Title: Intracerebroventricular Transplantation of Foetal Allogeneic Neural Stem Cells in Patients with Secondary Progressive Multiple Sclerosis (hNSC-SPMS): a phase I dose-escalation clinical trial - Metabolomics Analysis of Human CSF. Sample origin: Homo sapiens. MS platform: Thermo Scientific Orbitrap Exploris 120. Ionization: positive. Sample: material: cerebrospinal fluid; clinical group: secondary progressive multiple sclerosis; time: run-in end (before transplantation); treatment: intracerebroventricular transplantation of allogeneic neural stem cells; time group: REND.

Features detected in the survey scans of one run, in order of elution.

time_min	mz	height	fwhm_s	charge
3.56	113.0711	5.4e5	2	-
3.56	691.1749	7.3e4	5	1
3.56	82.0527	6.8e4	2	-
3.56	727.1436	5.2e4	2	1
3.56	745.1548	4.6e4	2	-
3.56	686.2190	1.4e5	5	1
3.56	110.5218	7.2e4	4	-
3.56	769.5607	7.6e4	16	-
3.56	953.3051	6.7e4	8	-
3.56	270.9777	5.9e4	18	-
3.56	945.2001	5.2e4	9	1
3.57	352.2910	5.8e4	14	-
3.57	158.9641	4.7e5	20	-
3.57	566.8889	5.9e4	17	-
3.58	227.9548	6.7e4	9	-
3.58	785.1660	6.6e4	3	-
3.58	647.1665	5.6e4	3	-
3.58	771.5736	5.0e4	15	-
3.58	642.2108	5.0e4	3	1
3.59	103.9555	3.4e5	4	-
3.59	135.0030	1.1e5	16	-
3.59	700.2346	4.8e4	5	-
3.60	723.1646	7.1e5	2	1
3.60	718.2092	5.9e5	2	1
3.60	765.1946	5.7e4	7	-
3.60	785.0850	5.1e4	14	-
3.60	805.0533	4.7e4	13	-
3.61	145.9855	6.5e5	11	-
3.61	294.9390	1.8e5	16	-
3.61	362.9264	3.2e5	16	-
3.61	430.9139	2.8e5	17	-
3.61	343.7875	9.1e4	14	-
3.61	612.1819	6.9e4	5	1
3.61	216.9227	6.6e4	15	-
3.61	610.1845	2.0e5	6	-
3.61	796.0769	1.2e5	16	-
3.61	809.0842	6.9e4	9	-
3.61	766.1949	4.7e4	5	-
3.62	760.2377	1.3e5	5	-
3.62	542.1213	5.0e4	4	-
3.62	113.0711	5.4e5	1	-
3.62	124.0871	5.0e5	1	-
3.63	792.5523	1.5e5	19	-
3.63	669.1564	5.0e5	2	1
3.63	536.1657	3.7e5	4	1
3.63	611.1851	1.1e5	6	-
3.63	541.1212	1.0e5	5	-
3.64	762.1810	3.3e5	3	1
3.64	767.1365	1.1e5	4	1
3.64	761.2386	9.7e4	5	-
3.65	343.2858	1.9e5	14	-
3.65	688.1616	1.9e5	2	1
3.65	693.1172	1.9e5	2	1
3.65	293.2087	4.4e4	19	-
3.65	762.2362	6.9e4	6	-
3.65	367.2455	6.0e4	1	-
3.65	552.6357	5.6e4	18	-
3.65	734.5693	5.4e4	1	-
3.65	87.0918	3.2e5	2	-
3.65	833.6498	6.7e4	2	-
3.65	136.0618	4.9e4	2	-
3.66	110.5219	9.2e4	1	-
3.66	407.0662	5.3e4	1	-
3.66	174.1277	1.5e5	24	-
3.66	704.2118	6.5e4	2	-
3.67	808.0765	1.2e5	18	-
3.67	158.0964	9.4e4	24	-
3.67	745.1535	8.8e4	5	-
3.67	299.0794	7.7e4	5	-
3.67	535.1707	2.3e5	4	-
3.67	805.2426	1.4e5	1	-
3.67	415.0368	9.8e4	4	-
3.67	190.0714	8.1e4	3	-
3.67	761.2094	5.7e4	2	-
3.67	728.1610	5.6e4	4	-
3.68	725.1634	3.3e5	3	-
3.68	917.1629	1.7e5	4	1
3.68	789.1790	1.0e5	4	-
3.68	67.0416	6.2e4	6	-
3.68	297.0825	6.9e5	4	-
3.68	372.1002	4.7e5	4	1
3.68	429.0888	4.5e5	4	1
3.68	248.0590	4.2e5	4	-
3.68	797.1614	3.6e5	5	-
3.68	798.1615	3.1e5	4	1
3.68	281.0512	2.4e5	3	-
3.68	356.0691	2.2e5	4	-
3.68	849.1757	2.2e5	4	1
3.68	766.1648	2.1e5	4	-
3.68	765.1580	1.4e5	2	-
3.68	167.0554	1.4e5	4	-
3.68	224.0632	9.8e4	4	-
3.68	768.1606	8.5e4	3	-
3.68	341.0180	7.5e4	4	-
3.68	788.6180	6.9e4	2	-
3.68	752.1441	6.7e4	2	-
3.68	762.2113	6.4e4	2	-
3.68	727.1445	6.0e4	4	-
3.69	357.0669	2.0e5	3	-
3.69	300.0612	1.3e5	4	-
3.69	298.0819	1.2e5	3	-
3.69	301.0586	9.1e4	3	-
3.69	309.0251	6.3e4	5	-
3.69	407.5667	5.5e4	2	-
3.69	726.1669	2.2e5	4	1
3.69	382.0446	1.6e5	3	-
3.69	871.1586	7.0e4	2	-
3.69	734.5686	6.1e4	3	-
3.69	310.0226	5.7e4	4	-
3.70	299.0617	5.1e5	4	-
3.70	503.1081	4.5e5	4	1
3.70	373.0980	3.7e5	4	1
3.70	389.1119	3.0e5	4	1
3.70	308.0257	2.7e5	4	-
3.70	322.0777	2.5e5	4	-
3.70	447.1166	2.4e5	4	1
3.70	359.0285	2.1e5	4	-
3.70	807.1657	1.7e5	3	-
3.70	808.2638	1.4e5	3	-
3.70	800.1621	1.4e5	4	-
3.70	767.1626	1.0e5	3	-
3.70	149.0448	1.0e5	4	-
3.70	217.1046	8.7e4	12	-
3.70	82.0482	8.6e4	3	-
3.70	249.0585	8.2e4	4	-
3.70	229.1410	7.9e4	4	-
3.70	373.0805	7.2e4	4	-
3.70	761.2124	6.5e4	2	-
3.70	188.0921	6.9e4	4	-
3.70	131.9037	6.2e4	2	-
3.70	79.0291	1.2e5	5	-
3.70	261.1308	8.7e4	4	-
3.70	521.1186	6.2e4	4	-
3.71	118.0864	2.1e5	21	-
3.71	551.1653	7.7e4	2	-
3.71	166.0975	5.6e4	4	-
3.71	80.0495	5.9e5	23	-
3.71	145.9855	5.8e5	2	-
3.71	801.1585	6.8e4	2	-
3.71	88.0758	5.7e4	5	-
3.72	163.0978	2.0e5	2	-
3.72	82.0526	1.6e5	1	-
3.72	108.0683	4.4e4	3	-
3.73	777.1366	1.3e5	2	-
3.73	125.0710	9.7e4	2	-
3.73	114.0735	8.8e4	3	-
3.73	924.2709	6.7e4	3	-
3.73	242.0965	4.8e4	3	-
3.74	732.2244	7.5e4	2	1
3.74	779.1345	6.7e4	1	-
3.74	597.1169	6.4e4	2	-
3.74	745.1543	1.2e5	2	1
3.74	933.2026	5.7e4	2	-
3.74	808.2234	6.0e4	1	-
3.74	727.1443	4.5e4	2	-
3.75	931.2022	7.5e4	4	-
3.75	926.2484	4.7e4	3	1
3.76	590.2672	2.4e5	3	1
3.76	389.1119	2.2e5	3	-
3.77	291.1931	7.0e4	3	-
3.77	932.2038	6.2e4	3	-
3.77	573.2404	5.4e4	2	-
3.77	754.5633	1.7e5	2	-
3.77	795.2037	1.4e5	3	1
3.77	321.2400	8.7e4	2	-
3.77	383.2041	8.7e4	3	-
3.77	882.5330	8.3e4	1	2
3.77	367.2456	8.2e4	2	-
3.77	908.5477	7.4e4	2	2
3.77	801.0656	6.1e4	2	-
3.77	798.0921	6.0e4	2	-
3.78	782.0614	7.4e5	2	1
3.78	781.0535	4.7e5	2	-
3.78	707.1695	3.4e5	3	1
3.78	916.5267	2.6e5	2	-
3.78	769.5607	1.9e5	2	-
3.78	765.0545	1.8e5	2	-
3.78	790.2484	1.6e5	4	3
3.78	827.5527	1.3e5	2	2
3.78	840.5602	1.3e5	2	-
3.78	785.0849	1.2e5	2	-
3.78	815.5525	1.2e5	2	2
3.78	791.2491	1.2e5	3	3
3.78	817.5608	1.2e5	2	-
3.78	835.6670	1.1e5	2	1
3.78	293.2086	1.0e5	2	-
3.78	826.5461	1.0e5	2	-
3.78	896.5474	9.7e4	2	2
3.78	930.5402	8.1e4	1	-
3.78	863.0561	8.1e4	2	-
3.78	814.5456	8.1e4	1	-
3.78	353.2662	7.2e4	2	-
3.78	307.1880	7.0e4	2	-
3.78	929.0299	6.9e4	1	2
3.78	840.0546	6.8e4	2	-
3.78	557.1736	6.7e4	4	-
3.78	875.0570	6.3e4	2	-
3.78	127.0867	5.5e4	3	-
3.78	842.0689	5.2e4	2	2
3.78	964.5335	5.0e4	1	-
3.78	886.5547	5.0e4	2	-
3.78	792.5521	7.1e5	2	2
3.78	850.5549	6.9e5	2	1
3.78	818.5676	3.6e5	2	2
3.78	806.0611	3.6e5	2	-
3.78	135.0030	2.6e5	3	-
3.78	900.5714	2.1e5	2	1
3.78	898.5557	2.0e5	2	1
3.78	556.8599	1.2e5	1	-
3.78	943.5462	8.9e4	2	1
3.78	862.0481	8.5e4	2	-
3.78	798.5691	6.6e4	3	-
3.78	632.1907	6.5e4	4	-
3.78	397.3326	6.1e4	1	-
3.78	821.0411	5.9e4	2	-
3.79	872.5393	7.7e5	2	1
3.79	770.8514	7.2e5	1	-
3.79	807.0691	6.1e5	2	1
3.79	874.5549	5.3e5	2	1
3.79	876.5710	4.5e5	2	1
3.79	540.8897	4.4e5	2	-
3.79	608.8773	4.2e5	1	-
3.79	216.9227	3.2e5	1	-
3.79	770.5682	2.9e5	3	2
3.79	753.0545	2.8e5	2	2
3.79	754.5364	2.7e5	2	1
3.79	420.8851	2.4e5	1	-
3.79	805.0533	2.3e5	2	-
3.79	751.5729	2.1e5	2	1
3.79	488.8726	2.0e5	1	-
3.79	788.5569	1.9e5	2	1
3.79	352.8976	1.8e5	1	-
3.79	269.2112	1.8e5	1	-
3.79	797.5884	1.8e5	3	-
3.79	702.2140	1.7e5	5	-
3.79	918.5405	1.7e5	1	1
3.79	88.1121	1.4e5	1	-
3.79	753.5888	1.3e5	2	-
3.79	357.3014	1.2e5	2	-
3.79	218.9197	1.2e5	1	-
3.79	768.5528	1.1e5	2	-
3.79	814.5734	9.5e4	2	-
3.79	895.0348	8.7e4	2	2
3.79	799.5767	7.7e4	2	-
3.79	822.5238	7.1e4	2	-
3.79	629.1957	6.5e5	10	-
3.79	768.5910	6.2e5	4	1
3.79	521.1183	6.0e5	3	-
3.79	834.6014	5.9e5	3	1
3.79	102.1279	5.1e5	5	-
3.79	630.1923	4.6e5	8	-
3.79	794.6057	4.4e5	3	1
3.79	732.5545	3.9e5	4	-
3.79	766.5748	3.6e5	4	2
3.79	816.5884	2.8e5	2	1
3.79	797.1629	2.8e5	1	-
3.79	772.5855	2.7e5	1	-
3.79	767.5760	2.6e5	4	-
3.79	856.5832	2.5e5	2	1
3.79	765.5568	1.9e5	2	2
3.79	833.6514	1.8e5	2	-
3.79	742.5760	1.8e5	1	-
3.79	283.2631	1.5e5	1	-
3.79	796.6224	1.4e5	2	-
3.79	361.2222	1.4e5	2	-
3.79	812.6726	1.3e5	1	-
3.79	785.6528	1.3e5	1	-
3.79	480.1574	1.3e5	4	-
3.79	703.2145	1.2e5	3	-
3.79	343.2116	9.9e4	1	-
3.79	649.1246	1.9e5	1	-
3.79	744.5920	1.8e5	1	1
3.79	688.1619	1.5e5	1	-
3.80	105.9538	6.9e5	1	-
3.80	73.5318	4.4e5	2	-
3.80	145.9792	4.2e5	1	-
3.80	131.0334	3.8e5	2	-
3.80	230.1401	2.6e5	1	-
3.80	393.7402	7.4e5	2	-
3.80	364.7977	7.3e5	1	-
3.80	333.0474	6.5e5	2	-
3.80	151.0352	6.2e5	2	-
3.80	345.9309	6.2e5	1	-
3.80	413.2666	6.1e5	2	-
3.80	332.9113	5.9e5	1	-
3.80	155.9873	5.4e5	3	-
3.80	434.3057	5.2e5	4	2
3.80	413.7558	5.0e5	4	2
3.80	797.5294	4.3e5	2	2
3.80	161.9952	3.7e5	2	-
3.80	335.1670	3.7e5	3	-
3.80	410.7506	3.5e5	3	-
3.80	94.5456	3.1e5	3	-
3.80	813.0536	2.4e5	1	-
3.80	313.9288	2.1e5	2	-
3.81	399.2658	7.8e5	2	-
3.81	417.7505	7.8e5	1	2
3.81	296.0379	7.2e5	2	2
3.81	504.7211	7.1e5	1	2
3.81	131.0351	7.0e5	2	-
3.81	505.7292	6.7e5	1	2
3.81	132.0352	6.7e5	2	-
3.81	101.5090	6.6e5	2	-
3.81	203.0217	6.5e5	2	-
3.81	142.9912	6.4e5	2	-
3.81	169.9773	6.2e5	2	-
3.81	157.9885	6.1e5	2	-
3.81	478.7154	5.5e5	2	2
3.81	226.0121	5.4e5	2	-
3.81	300.9206	5.2e5	2	-
3.81	785.5299	5.1e5	2	2
3.81	122.9639	5.1e5	1	-
3.81	515.6785	5.0e5	1	-
3.81	425.7557	4.6e5	2	-
3.81	759.0379	4.6e5	3	-
3.81	291.8846	4.5e5	1	-
3.81	502.1785	4.5e5	1	-
3.81	201.9909	4.4e5	3	-
3.81	197.0007	4.4e5	1	-
3.81	858.4945	4.3e5	2	-
3.81	125.5356	4.2e5	3	-
3.81	117.9596	3.8e5	11	-
3.81	92.5036	3.8e5	2	-
3.81	859.4991	3.8e5	2	-
3.81	811.5438	3.5e5	2	2
3.81	523.9984	3.5e5	2	-
3.81	222.0324	3.3e5	2	-
3.81	169.0059	3.3e5	2	-
3.81	67.9959	3.1e5	3	-
3.81	208.0152	2.9e5	1	-
3.81	259.0286	2.9e5	7	-
3.81	884.5103	2.7e5	2	-
3.81	490.7161	2.5e5	2	-
3.81	143.9809	2.5e5	3	-
3.81	119.5171	2.5e5	1	-
3.81	456.1682	2.0e5	13	-
3.81	413.7794	7.8e5	2	2
3.81	234.1320	7.7e5	5	2
3.81	184.0014	7.6e5	2	-
3.81	188.9786	7.3e5	2	-
3.81	424.7662	6.6e5	3	2
3.81	428.2694	6.3e5	2	2
3.81	129.5357	5.8e5	1	-
3.81	158.9722	5.1e5	1	-
3.81	758.0321	5.1e5	3	-
3.81	107.5175	5.0e5	1	-
3.81	420.2897	4.9e5	4	-
3.81	89.0109	4.5e5	3	-
3.81	91.0087	4.2e5	2	-
3.81	119.5281	4.0e5	2	-
3.81	119.5231	3.8e5	2	-
3.81	118.0294	3.6e5	1	-
3.81	100.9320	3.3e5	2	-
3.81	427.2613	3.3e5	3	-
3.81	130.0351	3.3e5	2	-
3.81	565.3305	3.2e5	2	-
3.81	359.1668	3.1e5	4	-
3.81	129.9790	3.0e5	7	-
3.81	206.0175	2.9e5	2	-
3.81	72.9371	2.4e5	3	-
3.81	130.1591	1.9e5	7	-
3.82	336.9098	7.7e5	1	-
3.82	762.5926	6.5e5	5	-
3.82	398.7670	5.3e5	4	-
3.82	175.4919	4.6e5	1	-
3.82	145.9544	3.9e5	2	-
3.82	729.5914	3.7e5	6	-
3.82	391.2843	3.6e5	4	-
3.82	772.5848	3.2e5	2	1
3.82	300.0550	3.1e5	4	-
3.82	95.0440	3.1e5	4	-
3.82	422.2739	2.8e5	3	-
3.82	213.9462	2.7e5	2	-
3.82	108.5177	2.6e5	3	-
3.82	340.9055	2.5e5	2	-
3.82	108.0230	2.5e5	3	-
3.82	772.0469	2.5e5	2	-
3.82	811.6693	2.5e5	6	-
3.82	432.2898	2.3e5	2	-
3.82	151.9497	7.8e5	2	-
3.82	175.9804	7.0e5	2	-
3.82	295.8831	6.7e5	2	-
3.82	122.5472	6.6e5	3	-
3.82	153.9485	5.6e5	2	-
3.82	167.9863	4.6e5	2	-
3.82	444.7638	4.4e5	3	2
3.82	120.0257	4.2e5	2	-
3.82	521.1357	3.8e5	16	-
3.82	95.0030	3.0e5	3	-
3.82	731.6069	2.9e5	5	-
3.82	167.9633	2.8e5	1	-
3.82	114.5188	2.6e5	3	-
3.82	770.0323	2.6e5	3	-
3.82	595.1551	2.5e5	3	-
3.82	812.5510	2.4e5	3	-
3.82	94.5468	2.0e5	4	-
3.83	420.2766	5.9e5	2	2
3.83	158.9861	4.7e5	8	-
3.83	403.7610	4.7e5	2	2
3.83	248.1476	4.0e5	4	-
